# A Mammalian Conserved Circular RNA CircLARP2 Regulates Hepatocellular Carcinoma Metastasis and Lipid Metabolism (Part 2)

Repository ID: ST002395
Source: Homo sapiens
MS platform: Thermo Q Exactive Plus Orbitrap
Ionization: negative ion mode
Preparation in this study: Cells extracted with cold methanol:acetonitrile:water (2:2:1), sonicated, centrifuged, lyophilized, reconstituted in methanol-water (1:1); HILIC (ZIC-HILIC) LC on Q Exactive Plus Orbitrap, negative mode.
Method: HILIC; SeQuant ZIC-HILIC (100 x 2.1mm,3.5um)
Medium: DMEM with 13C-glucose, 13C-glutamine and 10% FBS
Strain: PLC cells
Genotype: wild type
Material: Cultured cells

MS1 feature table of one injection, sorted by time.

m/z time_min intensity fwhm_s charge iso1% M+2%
965.802 0.59 7.5e5 1 1 29 -
803.820 0.59 4.1e5 1 - - -
727.846 0.59 2.7e5 1 - - -
219.050 0.59 9.7e5 1 - - -
754.850 0.59 3.3e5 2 - - -
311.030 0.59 2.0e5 2 - - -
188.021 0.60 8.5e5 1 - - -
225.061 0.60 7.8e5 2 - - -
179.056 0.60 6.5e5 2 - - -
208.037 0.60 1.1e6 1 - - -
336.788 0.60 1.0e6 1 - - -
466.832 0.60 9.0e5 1 - - -
452.706 0.60 8.3e5 1 - - -
408.873 0.60 8.3e5 1 - - -
338.785 0.60 8.1e5 1 - - -
454.703 0.60 7.4e5 1 - - -
462.839 0.60 5.4e5 1 - - -
524.791 0.60 5.3e5 1 - - -
580.753 0.60 4.4e5 1 - - -
357.932 0.60 4.0e5 1 - - -
414.069 0.60 3.9e5 1 - - -
331.901 0.60 3.5e5 1 - - -
346.911 0.60 3.0e5 1 - - -
145.062 0.60 2.9e5 2 - - -
260.998 0.60 2.8e5 2 - - -
344.913 0.60 2.8e5 1 - - -
427.037 0.60 2.6e5 1 - - -
345.917 0.60 2.1e5 1 - - -
227.993 0.61 1.0e6 1 - - -
171.038 0.61 9.5e5 2 - - -
451.867 0.61 9.5e5 1 - - -
395.905 0.61 8.2e5 1 - - -
221.060 0.61 8.1e5 3 - - -
288.952 0.61 8.0e5 1 - - -
287.958 0.61 8.0e5 1 - - -
154.062 0.61 7.9e5 2 - - -
274.792 0.61 7.6e5 1 - - -
531.807 0.61 7.3e5 1 - - -
369.078 0.61 7.2e5 1 - - -
283.945 0.61 7.0e5 1 - - -
